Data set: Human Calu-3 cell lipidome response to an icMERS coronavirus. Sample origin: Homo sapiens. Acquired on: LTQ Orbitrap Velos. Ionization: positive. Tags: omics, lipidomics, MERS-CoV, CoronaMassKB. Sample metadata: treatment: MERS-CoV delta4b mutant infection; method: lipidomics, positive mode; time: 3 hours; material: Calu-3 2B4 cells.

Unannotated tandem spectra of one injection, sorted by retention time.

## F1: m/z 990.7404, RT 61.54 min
pico 972.948 intens. 100
pico 648.718 intens. 67
pico 810.818 intens. 32
pico 932.791 intens. 22
pico 808.710 intens. 20
pico 931.800 intens. 19
pico 905.644 intens. 19
pico 930.888 intens. 16
pico 828.698 intens. 14
pico 758.844 intens. 10
pico 606.440 intens. 9
pico 839.456 intens. 9
pico 924.892 intens. 8
pico 721.772 intens. 8
pico 825.873 intens. 8
pico 947.733 intens. 7
pico 796.663 intens. 7
pico 866.828 intens. 7

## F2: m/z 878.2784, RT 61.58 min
pico 829.336 intens. 100
pico 237.052 intens. 26
pico 828.692 intens. 17
pico 607.292 intens. 7
pico 311.129 intens. 4
pico 796.761 intens. 3

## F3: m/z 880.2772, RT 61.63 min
pico 237.079 intens. 100
pico 238.080 intens. 25
pico 239.076 intens. 24
pico 311.097 intens. 6
pico 163.060 intens. 4
pico 184.073 intens. 4

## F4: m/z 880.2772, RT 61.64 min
pico 831.330 intens. 100
pico 830.654 intens. 18
pico 237.054 intens. 15
pico 238.093 intens. 5
pico 239.038 intens. 5
pico 609.297 intens. 4

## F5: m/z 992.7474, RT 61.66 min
pico 975.023 intens. 100
pico 975.898 intens. 71
pico 810.824 intens. 39
pico 932.586 intens. 38
pico 649.738 intens. 36
pico 933.413 intens. 29
pico 974.296 intens. 27
pico 934.817 intens. 19
pico 650.710 intens. 15
pico 852.795 intens. 14
pico 956.980 intens. 12
pico 838.771 intens. 12
pico 309.300 intens. 12
pico 700.606 intens. 12
pico 905.222 intens. 11
pico 648.695 intens. 11
pico 950.945 intens. 11
pico 947.884 intens. 10

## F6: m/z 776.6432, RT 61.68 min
pico 183.984 intens. 100
pico 652.659 intens. 31
pico 184.951 intens. 20
pico 776.650 intens. 8
pico 185.966 intens. 5
pico 635.638 intens. 3

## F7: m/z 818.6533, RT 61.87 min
pico 184.073 intens. 100
pico 185.077 intens. 24
pico 186.077 intens. 11
pico 125.000 intens. 7

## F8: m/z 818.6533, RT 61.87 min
pico 184.045 intens. 100
pico 633.764 intens. 35
pico 185.037 intens. 28
pico 434.418 intens. 20
pico 186.033 intens. 18
pico 800.772 intens. 9
pico 759.702 intens. 9
pico 385.314 intens. 5
pico 775.783 intens. 4

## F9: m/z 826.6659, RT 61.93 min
pico 183.982 intens. 100
pico 685.704 intens. 98
pico 826.670 intens. 29
pico 627.615 intens. 29
pico 725.526 intens. 9
pico 684.974 intens. 6
pico 221.939 intens. 5
pico 767.754 intens. 5
pico 184.976 intens. 4
pico 783.685 intens. 3
pico 766.789 intens. 3

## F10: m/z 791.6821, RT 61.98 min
pico 184.010 intens. 100
pico 606.624 intens. 87
pico 184.989 intens. 20
pico 605.781 intens. 9
pico 186.000 intens. 6
pico 773.779 intens. 6

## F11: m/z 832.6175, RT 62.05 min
pico 474.431 intens. 100
pico 446.419 intens. 36
pico 814.724 intens. 17
pico 359.306 intens. 15
pico 472.422 intens. 10
pico 387.343 intens. 9
pico 420.390 intens. 5
pico 691.766 intens. 4
pico 789.696 intens. 3

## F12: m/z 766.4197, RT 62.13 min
pico 184.073 intens. 100
pico 164.008 intens. 21
pico 146.982 intens. 17
pico 668.473 intens. 16
pico 120.966 intens. 16
pico 723.529 intens. 13
pico 294.315 intens. 10
pico 295.318 intens. 8
pico 323.350 intens. 8
pico 322.347 intens. 7
pico 707.497 intens. 7
pico 279.268 intens. 5
pico 321.315 intens. 5
pico 185.077 intens. 5
pico 603.577 intens. 4
pico 95.085 intens. 4
pico 561.524 intens. 4
pico 135.117 intens. 4

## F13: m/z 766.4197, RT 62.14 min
pico 723.670 intens. 100
pico 707.628 intens. 60
pico 668.609 intens. 29
pico 625.648 intens. 21
pico 184.012 intens. 16
pico 748.800 intens. 6
pico 641.838 intens. 6
pico 749.696 intens. 4
pico 406.432 intens. 4
pico 428.363 intens. 4
pico 642.811 intens. 4
pico 643.780 intens. 3
pico 603.743 intens. 3

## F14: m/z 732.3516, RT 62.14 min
pico 183.979 intens. 100
pico 591.622 intens. 40
pico 393.359 intens. 17
pico 392.291 intens. 17
pico 714.756 intens. 9
pico 394.283 intens. 8
pico 676.361 intens. 7
pico 713.894 intens. 4
pico 341.372 intens. 4

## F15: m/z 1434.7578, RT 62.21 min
pico 1374.243 intens. 100
pico 1071.248 intens. 65
pico 928.787 intens. 59
pico 866.950 intens. 47
pico 812.576 intens. 39
pico 1197.520 intens. 34
pico 1010.770 intens. 28
pico 1346.941 intens. 27
pico 1370.331 intens. 27
pico 1302.063 intens. 26
pico 1417.247 intens. 25
pico 1149.091 intens. 22
pico 1404.001 intens. 20
pico 685.432 intens. 19
pico 366.449 intens. 17
pico 1076.209 intens. 17
pico 966.487 intens. 17
pico 824.589 intens. 16

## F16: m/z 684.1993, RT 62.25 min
pico 341.017 intens. 100
pico 359.028 intens. 61
pico 355.070 intens. 60
pico 221.084 intens. 45
pico 429.088 intens. 38
pico 149.045 intens. 25
pico 225.043 intens. 21
pico 281.051 intens. 18
pico 400.984 intens. 15
pico 285.009 intens. 14
pico 239.095 intens. 12
pico 397.367 intens. 11
pico 299.061 intens. 11
pico 207.032 intens. 10
pico 147.066 intens. 9
pico 266.999 intens. 9
pico 475.003 intens. 7
pico 223.063 intens. 6

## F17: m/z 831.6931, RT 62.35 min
pico 184.010 intens. 100
pico 788.680 intens. 40
pico 813.777 intens. 35
pico 787.655 intens. 9
pico 669.794 intens. 8
pico 690.728 intens. 6
pico 708.754 intens. 4

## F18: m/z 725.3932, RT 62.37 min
pico 351.333 intens. 100
pico 708.233 intens. 43
pico 339.986 intens. 25
pico 333.330 intens. 24

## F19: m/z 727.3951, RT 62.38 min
pico 351.389 intens. 100
pico 710.365 intens. 81
pico 353.414 intens. 63
pico 352.325 intens. 45
pico 341.980 intens. 29
pico 340.051 intens. 25
pico 333.415 intens. 25
pico 335.391 intens. 19
pico 334.388 intens. 12
pico 340.975 intens. 12
pico 668.604 intens. 11
pico 708.562 intens. 10
pico 275.976 intens. 6
pico 365.288 intens. 5
pico 586.438 intens. 5

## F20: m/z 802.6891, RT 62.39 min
pico 183.987 intens. 100
pico 661.673 intens. 12
pico 184.983 intens. 12
pico 784.768 intens. 10
pico 759.601 intens. 8
pico 783.790 intens. 5
pico 802.697 intens. 5

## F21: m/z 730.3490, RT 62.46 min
pico 339.289 intens. 100
pico 367.320 intens. 21
pico 392.291 intens. 14
pico 730.351 intens. 7
pico 294.316 intens. 7
pico 184.073 intens. 7
pico 95.085 intens. 4
pico 364.261 intens. 4
pico 121.101 intens. 3

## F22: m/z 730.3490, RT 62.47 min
pico 392.319 intens. 100
pico 339.307 intens. 23
pico 364.278 intens. 19
pico 712.650 intens. 17
pico 367.348 intens. 6

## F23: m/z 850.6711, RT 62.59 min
pico 850.672 intens. 100
pico 184.073 intens. 71
pico 185.077 intens. 3
pico 667.620 intens. 2

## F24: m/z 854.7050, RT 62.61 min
pico 671.613 intens. 100
pico 795.604 intens. 68
pico 184.073 intens. 55
pico 670.609 intens. 15
pico 185.077 intens. 8
pico 794.606 intens. 6
pico 146.982 intens. 4
pico 186.077 intens. 3

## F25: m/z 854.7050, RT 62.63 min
pico 795.705 intens. 100
pico 794.853 intens. 11
pico 655.630 intens. 10
pico 836.802 intens. 5
pico 796.699 intens. 3
pico 811.803 intens. 3

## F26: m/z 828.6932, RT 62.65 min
pico 184.019 intens. 100
pico 629.651 intens. 39
pico 810.757 intens. 36
pico 687.745 intens. 28
pico 785.687 intens. 27
pico 184.997 intens. 14
pico 643.715 intens. 9
pico 769.615 intens. 9
pico 811.639 intens. 7
pico 648.838 intens. 5
pico 666.781 intens. 5
pico 628.683 intens. 4
pico 686.765 intens. 4
pico 770.755 intens. 4
pico 768.778 intens. 4
pico 727.645 intens. 3

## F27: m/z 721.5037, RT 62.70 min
pico 184.013 intens. 100
pico 703.682 intens. 22
pico 423.445 intens. 15
pico 661.663 intens. 10
pico 580.667 intens. 9
pico 184.953 intens. 9
pico 702.789 intens. 8
pico 663.687 intens. 6
pico 597.567 intens. 6
pico 704.536 intens. 5
pico 660.887 intens. 4

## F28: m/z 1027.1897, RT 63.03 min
pico 995.076 intens. 100
pico 907.116 intens. 25
pico 1011.120 intens. 18
pico 1009.956 intens. 5
pico 906.241 intens. 4
pico 995.783 intens. 3

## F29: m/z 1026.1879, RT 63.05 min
pico 993.122 intens. 100
pico 905.100 intens. 34
pico 1009.120 intens. 19
pico 1007.983 intens. 6
pico 993.988 intens. 4

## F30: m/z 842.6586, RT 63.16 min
pico 183.962 intens. 100
pico 824.809 intens. 16
pico 783.678 intens. 10
pico 184.943 intens. 7
pico 784.702 intens. 5
pico 787.427 intens. 4
pico 782.768 intens. 4
pico 657.709 intens. 4
